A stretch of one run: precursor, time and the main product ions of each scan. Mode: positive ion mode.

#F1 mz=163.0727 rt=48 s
105.033|44
163.075|100

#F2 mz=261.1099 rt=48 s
260.996|11
261.063|10
261.111|100

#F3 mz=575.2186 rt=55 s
189.093|4
209.018|3
233.082|9
234.083|10
242.121|5
251.138|4
261.053|4
261.100|24
262.113|7
267.153|5
270.011|3
336.960|3
337.105|83
338.026|5
338.082|10
338.115|7
339.114|3
355.207|3
355.986|3
358.248|4
365.016|5
365.131|100
366.071|3
366.102|2
366.142|43
367.144|5
515.094|3
571.150|3

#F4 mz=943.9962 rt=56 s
303.177|10
338.126|8
347.034|11
454.942|7
609.308|7
660.208|7
664.201|4
866.550|2
902.042|7
941.436|8
941.614|5
943.989|100

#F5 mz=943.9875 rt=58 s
282.022|9
284.000|11
295.148|11
297.959|4
337.120|11
414.931|17
431.667|4
480.859|6
480.956|12
529.250|11
565.967|12
629.280|6
663.366|6
664.318|6
677.390|8
789.790|6
858.731|4
943.993|100

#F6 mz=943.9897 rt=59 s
371.069|47
377.865|100
389.083|81
397.773|76
621.939|38
912.430|32
928.302|31
940.973|68

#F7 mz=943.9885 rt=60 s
308.061|4
339.329|4
372.765|4
407.969|11
455.005|6
496.920|10
663.361|5
765.489|7
881.005|2
928.974|4
930.028|4
940.752|10
941.517|7
943.974|100

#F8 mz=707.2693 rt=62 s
164.085|17
230.078|10
243.103|11
249.032|12
275.894|8
321.174|17
337.056|17
337.107|21
363.118|10
365.118|100
365.437|6
366.060|11
366.096|24
366.131|47
366.163|10
367.117|11
387.033|8
391.056|13
394.986|9
407.072|7
411.026|12
417.090|5
419.077|7
538.214|10
547.213|4
639.816|4
705.167|9

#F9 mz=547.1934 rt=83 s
233.078|12
234.086|6
283.233|4
330.791|4
337.016|4
337.100|100
338.097|30
339.084|3
339.112|10

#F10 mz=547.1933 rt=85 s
233.050|5
233.087|8
234.081|5
337.033|12
337.100|100
337.743|4
338.015|3
338.088|18
338.731|2
339.111|4
409.069|4

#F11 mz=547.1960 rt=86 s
233.033|4
233.077|19
234.082|3
237.078|5
336.945|5
337.006|6
337.101|100
338.057|7
338.111|22
338.416|3
339.058|2

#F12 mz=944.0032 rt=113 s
259.110|100
313.003|20
328.662|25
545.971|55
600.967|25
633.265|28
659.078|76
687.454|77
901.906|21
901.960|35
904.036|59

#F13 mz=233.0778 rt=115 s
232.986|6
233.008|5
233.040|12
233.080|100

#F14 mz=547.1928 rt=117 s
233.040|3
233.078|21
234.094|7
236.136|3
274.972|6
337.041|15
337.105|100
338.032|4
338.112|19
339.062|3
339.114|4
407.008|3
458.193|3
485.231|5

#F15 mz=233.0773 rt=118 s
233.036|15
233.080|100

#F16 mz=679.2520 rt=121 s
163.053|2
337.000|2
337.105|66
338.107|12
365.135|100
366.136|17
367.148|3

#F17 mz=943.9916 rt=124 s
279.809|8
308.930|6
453.969|13
458.362|6
528.185|11
566.963|14
902.005|12
918.099|10
937.833|9
939.321|15
941.032|5
943.995|100

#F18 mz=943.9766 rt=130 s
339.071|20
341.726|7
435.122|14
440.870|20
524.953|13
531.290|21
558.742|17
566.224|12
630.142|20
659.217|13
663.308|16
685.045|5
936.980|21
943.977|100

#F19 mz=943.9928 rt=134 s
160.994|21
238.937|30
365.138|24
405.004|10
633.172|14
680.111|15
901.957|12
932.554|4
932.977|7
943.996|100

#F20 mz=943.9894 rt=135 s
150.961|20
173.898|11
369.146|12
399.101|17
468.901|17
515.800|8
547.043|10
581.255|20
663.338|22
943.991|100

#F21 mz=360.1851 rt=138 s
105.007|15
105.035|15
143.076|18
163.071|100
163.995|3
164.078|24
261.115|15
339.217|9

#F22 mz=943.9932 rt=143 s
81.031|7
197.008|15
218.061|18
266.145|7
303.854|16
312.118|15
351.086|20
378.977|17
459.039|16
466.948|14
485.315|13
510.220|10
515.287|10
531.303|9
533.082|9
657.410|6
769.975|10
903.027|8
944.003|100

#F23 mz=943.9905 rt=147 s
233.084|14
385.153|8
389.846|15
402.167|12
403.077|5
424.462|13
600.986|11
628.361|5
651.040|9
651.325|12
663.362|8
678.005|6
682.964|5
918.420|9
927.229|4
943.992|100

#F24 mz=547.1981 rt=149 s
233.078|16
234.056|2
337.101|100
338.096|16
339.069|3
339.113|5
417.076|3
511.046|2
527.161|2

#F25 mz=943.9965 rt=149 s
303.057|49
366.867|74
399.253|94
419.106|87
426.956|98
432.924|83
434.749|53
491.030|100
499.186|100
508.001|83
538.712|60
628.176|42
660.338|68
663.346|57
665.349|57
845.929|49

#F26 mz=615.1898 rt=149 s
261.101|10
301.073|19
302.054|10
337.062|32
337.103|100
338.037|7
338.080|8
338.119|22
339.205|21
365.129|10
405.036|8
408.062|14
487.069|9
577.267|5
581.185|5

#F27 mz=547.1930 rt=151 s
163.076|6
233.074|17
336.959|2
337.098|100
338.016|2
338.111|19
339.110|8
365.118|3
489.280|2

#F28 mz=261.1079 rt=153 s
139.059|15
217.121|16
261.106|100

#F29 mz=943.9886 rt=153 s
314.218|9
319.170|12
338.092|13
365.121|13
418.012|16
533.875|11
631.228|10
641.104|9
643.305|11
654.987|5
657.923|9
663.385|14
775.090|15
790.899|17
798.538|6
902.010|18
935.776|10
944.001|100

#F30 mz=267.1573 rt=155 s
135.123|28
267.159|100

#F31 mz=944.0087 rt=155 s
261.103|10
289.126|11
314.322|7
337.104|35
339.925|7
397.874|7
480.421|14
493.185|8
676.223|9
804.757|6
901.939|12
943.999|100

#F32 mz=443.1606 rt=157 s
141.079|18
233.038|23
233.077|100
234.088|18
235.002|17
236.086|16
333.111|14
340.220|17
441.219|11

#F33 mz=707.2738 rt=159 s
165.058|3
243.091|3
319.025|2
337.098|14
362.685|3
365.023|5
365.063|14
365.136|100
366.137|21
367.085|3
367.151|5
370.220|4
390.060|4
395.124|2
406.968|2
407.047|2
407.233|3
407.983|3
409.053|7
419.042|3
449.193|2
513.055|2
515.055|3
515.166|3
663.361|4
704.175|3
705.182|5

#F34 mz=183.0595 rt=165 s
107.073|11
140.046|6
155.074|13
159.971|14
160.054|3
165.090|9
165.125|16
183.063|100

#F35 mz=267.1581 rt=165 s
109.095|69
163.078|100
166.977|79
244.993|66
247.236|59

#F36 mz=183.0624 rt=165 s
107.083|9
125.063|13
141.963|21
155.056|17
159.973|21
165.090|8
183.061|100

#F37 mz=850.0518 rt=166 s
175.986|25
236.962|22
248.912|16
276.972|30
319.943|14
337.006|16
347.978|20
348.972|27
385.052|15
391.922|15
430.901|11
430.945|23
432.689|9
439.926|13
451.960|17
460.987|8
539.376|15
543.838|16
564.172|10
583.981|25
596.005|15
613.206|5
638.335|11
641.405|18
642.363|15
675.989|39
807.693|12
807.828|13
807.908|11
808.011|100
808.876|8
808.968|9
809.029|23
850.050|73

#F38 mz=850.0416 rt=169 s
173.990|16
194.004|15
237.950|14
245.940|19
247.920|23
253.013|8
259.073|18
299.938|14
314.211|8
328.948|12
337.097|9
339.079|15
339.234|11
339.927|19
359.944|11
371.061|13
409.099|11
414.777|8
431.957|16
441.998|19
467.959|9
471.922|15
509.248|8
543.958|14
637.872|8
660.973|8
675.899|14
676.948|10
699.999|8
754.426|13
807.843|19
807.897|26
807.965|47
808.007|100
809.014|22
810.037|8

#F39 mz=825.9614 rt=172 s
248.902|6
262.854|8
263.889|9
337.899|11
345.945|12
348.984|7
357.904|10
360.941|8
391.039|10
397.898|12
406.981|5
425.182|11
428.123|8
448.909|6
467.921|6
469.905|7
471.861|8
472.887|6
488.920|7
493.159|7
504.187|8
513.192|12
525.964|7
530.189|10
583.912|16
595.285|6
610.289|7
673.910|11
675.983|9
678.002|5
693.925|7
695.957|10
711.927|9
728.218|8
821.992|6
825.960|100

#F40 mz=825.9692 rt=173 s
228.901|81
248.902|51
283.896|52
285.038|73
299.235|33
307.914|36
330.697|74
335.169|60
337.099|48
337.786|48
338.099|51
350.990|58
357.794|58
360.949|47
371.214|71
411.918|89
413.934|47
451.923|64
469.916|49
541.164|51
541.221|55
561.919|55
569.161|71
569.461|26
581.940|32
601.005|18
617.185|27
663.327|40
693.931|99
713.961|100
809.966|49
821.994|53
822.877|26

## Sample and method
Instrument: maXis
Method: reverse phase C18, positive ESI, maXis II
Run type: blank
Title: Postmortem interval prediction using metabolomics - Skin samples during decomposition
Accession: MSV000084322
